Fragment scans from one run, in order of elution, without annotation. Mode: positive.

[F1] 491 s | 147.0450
**over 20%** 104.003; 104.100; 119.113; 121.145; 122.021; 124.021; 132.018; 132.114; 132.140; 133.024; 133.136; 134.017

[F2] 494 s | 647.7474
**over 20%** 153.119; 180.154; 244.047; 279.285; 285.294; 289.059; 317.361; 335.368; 336.376; 339.338; 345.967; 365.376; 390.396; 451.200; 464.380; 477.447; 531.533; 587.642; 605.680; 643.654; 644.280; 647.739

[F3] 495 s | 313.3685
**over 20%** 99.088; 108.101; 109.115; 127.093; 128.099; 187.189; 189.124
**up to 20%** 91.097; 108.015; 123.094; 137.155; 170.152; 171.187; 173.206; 184.118; 186.171; 192.178; 206.248; 211.162; 230.896; 234.244; 313.371

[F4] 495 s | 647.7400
**over 20%** 335.370; 336.373
**up to 20%** 145.169; 195.186; 223.197; 235.250; 236.250; 245.237; 246.238; 276.315; 289.055; 323.357; 335.333; 337.383; 357.415; 377.433; 436.053; 461.554; 473.514; 522.768; 629.407; 645.826

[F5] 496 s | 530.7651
**over 20%** 93.114; 123.094; 133.122; 133.145; 135.141; 137.162; 177.168; 179.190; 193.192; 206.174; 235.234; 237.187; 259.246; 292.238; 360.186; 369.375; 391.333; 415.465; 419.508; 428.517; 428.970; 530.767

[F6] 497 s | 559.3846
**over 20%** 102.113; 121.118; 164.187; 173.151; 173.217; 221.031; 233.282; 249.303; 265.251; 293.304; 303.818; 322.320; 379.396; 389.473; 419.504; 431.290; 463.060; 489.271; 557.596; 557.644; 557.773; 559.379

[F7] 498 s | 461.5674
**over 20%** 139.061; 165.160; 187.240; 193.169; 249.293; 250.139; 252.250; 283.250; 292.882; 293.274; 294.803; 309.300; 329.142; 335.366; 347.308; 349.348; 349.381; 361.355; 364.407; 404.387; 419.471; 459.513

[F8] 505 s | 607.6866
**over 20%** 221.271; 605.671; 605.727; 607.687
**up to 20%** 109.149; 123.133; 131.067; 209.174; 251.293; 281.261; 325.329; 345.359; 349.385; 386.305; 400.402; 421.467; 450.452; 515.585; 517.678; 548.573; 564.676; 604.671

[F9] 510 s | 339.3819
**over 20%** 98.900; 109.149; 118.114; 128.133; 135.180; 146.137; 151.175; 165.168; 165.196; 166.174; 193.137; 196.152; 228.263; 243.246; 245.268; 251.280; 293.328; 294.263; 295.328; 297.310; 313.345; 331.370

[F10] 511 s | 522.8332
**over 20%** 522.835
**up to 20%** 153.119; 167.218; 246.766; 251.302; 254.264; 263.290; 265.222; 268.249; 275.291; 283.284; 295.346; 303.292; 307.287; 309.307; 322.338; 396.476; 409.486; 423.423; 441.477; 477.468; 520.560

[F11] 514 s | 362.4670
**over 20%** 99.021; 101.103; 143.080; 147.152; 196.111; 223.197; 237.257; 245.202; 250.237; 255.256; 263.236; 271.332; 297.354; 303.319; 315.386; 317.336; 321.355; 321.399; 322.377; 327.361; 339.367; 340.373

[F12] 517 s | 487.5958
**over 20%** 77.928; 111.027; 121.048; 122.115; 149.162; 159.035; 189.075; 193.170; 205.223; 235.235; 251.273; 264.934; 317.312; 331.359; 361.423; 379.353; 385.406; 392.452; 422.428; 431.509; 452.939; 485.574

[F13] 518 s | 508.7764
**over 20%** 508.775
**up to 20%** 119.140; 131.129; 133.158; 194.123; 207.227; 221.030; 225.200; 227.230; 235.235; 239.270; 275.988; 278.792; 283.760; 310.362; 325.279; 362.426; 363.966; 391.439; 472.467; 505.563; 506.612

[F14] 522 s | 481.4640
**over 20%** 139.136; 149.012; 159.032; 173.209; 193.171; 210.244; 259.243; 275.201; 281.277; 283.291; 303.215; 311.277; 313.392; 316.210; 319.261; 329.337; 331.291; 335.404; 414.492; 464.453; 479.498; 481.466

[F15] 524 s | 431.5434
**over 20%** 134.093; 139.046; 151.141; 181.160; 184.105; 193.222; 195.153; 219.239; 251.053; 263.242; 264.244; 279.328; 281.251; 315.262; 319.279; 319.359; 359.375; 359.425; 375.382; 389.378; 429.354; 429.526

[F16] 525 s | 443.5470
**over 20%** 70.894; 101.107; 115.126; 132.159; 134.146; 135.109; 157.155; 161.138; 172.113; 179.145; 183.147; 189.171; 204.187; 238.224; 249.293; 256.271; 281.100; 301.353; 320.201; 353.321; 353.396; 369.360

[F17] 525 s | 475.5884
**over 20%** 81.961; 108.101; 121.153; 135.060; 149.196; 163.183; 165.165; 173.193; 207.190; 211.206; 229.229; 250.290; 275.317; 291.293; 301.318; 319.325; 359.344; 385.285; 415.348; 473.090; 473.462; 473.569

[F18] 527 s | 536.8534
**over 20%** 80.079; 109.115; 121.155; 123.131; 135.136; 160.071; 161.166; 174.208; 195.188; 209.209; 211.159; 213.179; 290.218; 326.282; 369.296; 467.425; 495.494; 513.505; 516.550; 520.823; 530.344; 534.639

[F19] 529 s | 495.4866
**over 20%** 95.126; 109.146; 123.142; 134.120; 159.036; 159.053; 175.226; 177.171; 228.085; 231.244; 252.269; 265.271; 267.251; 276.259; 289.048; 293.296; 295.011; 319.357; 385.355; 437.430; 493.522; 495.490

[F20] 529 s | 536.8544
**over 20%** 495.488; 536.855
**up to 20%** 113.047; 116.132; 121.153; 135.175; 157.970; 179.177; 181.168; 195.183; 213.172; 227.065; 228.269; 235.241; 281.080; 303.336; 321.345; 440.808; 496.498; 506.028; 521.821; 533.587

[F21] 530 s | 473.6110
**over 20%** 97.107; 116.102; 171.046; 172.095; 173.190; 221.037; 271.214; 277.176; 284.337; 311.242; 319.005; 325.279; 343.823; 361.309; 361.362; 363.329; 403.363; 407.463; 413.403; 455.493; 470.461; 471.556

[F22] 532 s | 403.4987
**over 20%** 111.127; 124.136; 137.096; 140.176; 153.117; 161.166; 164.994; 167.141; 168.929; 174.200; 190.174; 216.231; 286.166; 287.278; 315.333; 357.329; 361.351; 400.474; 401.390; 401.426; 401.474; 403.498

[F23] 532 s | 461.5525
**over 20%** 107.129; 123.133; 137.119; 159.191; 170.087; 193.167; 219.233; 235.198; 251.242; 262.264; 275.340; 279.253; 299.190; 306.380; 333.675; 359.427; 389.355; 392.472; 415.400; 453.422; 459.458; 459.549

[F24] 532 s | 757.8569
**over 20%** 107.133; 173.172; 186.052; 215.237; 216.231; 217.022; 230.234; 233.279; 256.051; 277.286; 318.831; 378.331; 403.919; 424.091; 440.407; 463.454; 584.938; 627.660; 652.039; 755.826; 755.875; 757.859

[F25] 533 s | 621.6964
**over 20%** 117.145; 157.170; 171.177; 183.145; 213.195; 237.264; 251.201; 255.316; 267.271; 318.742; 331.396; 337.310; 462.564; 529.387; 535.565; 545.495; 605.550; 619.593; 619.660; 619.673; 619.686; 621.689

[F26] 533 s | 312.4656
**over 20%** 95.128; 111.087; 121.151; 131.056; 133.168; 137.166; 149.165; 158.990; 171.109; 183.161; 184.968; 199.119; 211.238; 231.153; 254.261; 289.140; 289.878
**up to 20%** 137.967; 172.175

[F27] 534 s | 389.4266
**over 20%** 94.957; 114.140; 115.092; 117.119; 174.214; 188.198; 287.275; 296.288; 325.343; 327.343; 329.391; 341.351; 387.397; 387.427; 389.425
**up to 20%** 133.057; 165.160; 225.164; 243.162; 314.277; 347.331; 367.316

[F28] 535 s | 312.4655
**over 20%** 107.131; 108.015; 111.029; 125.154; 139.061; 144.905; 159.183; 162.016; 209.229; 217.266; 224.215; 229.124; 235.232; 272.251
**up to 20%** 310.776

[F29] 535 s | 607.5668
**over 20%** 607.563
**up to 20%** 106.997; 135.174; 201.036; 208.263; 227.051; 271.099; 273.336; 291.296; 293.249; 334.312; 363.120; 375.421; 391.447; 405.496; 412.125; 491.276; 491.479; 493.259; 507.798; 519.863; 573.813

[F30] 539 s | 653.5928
**over 20%** 108.137; 115.141; 137.097; 183.146; 227.063; 246.112; 279.219; 293.303; 333.402; 345.330; 425.707; 565.548; 566.551; 567.557; 568.571; 594.564; 621.567; 653.598
**up to 20%** 185.212; 273.252; 301.186; 543.171

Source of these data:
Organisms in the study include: Acropora, Porites
Mass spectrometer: maXis
Method: maXis qTOF positive mode
Transect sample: D
Setting: Vostok island
Extract: 70% methanol
Material: coral or algae tissue disc
Title: Southern Line Islands Coral Interactions metabolome
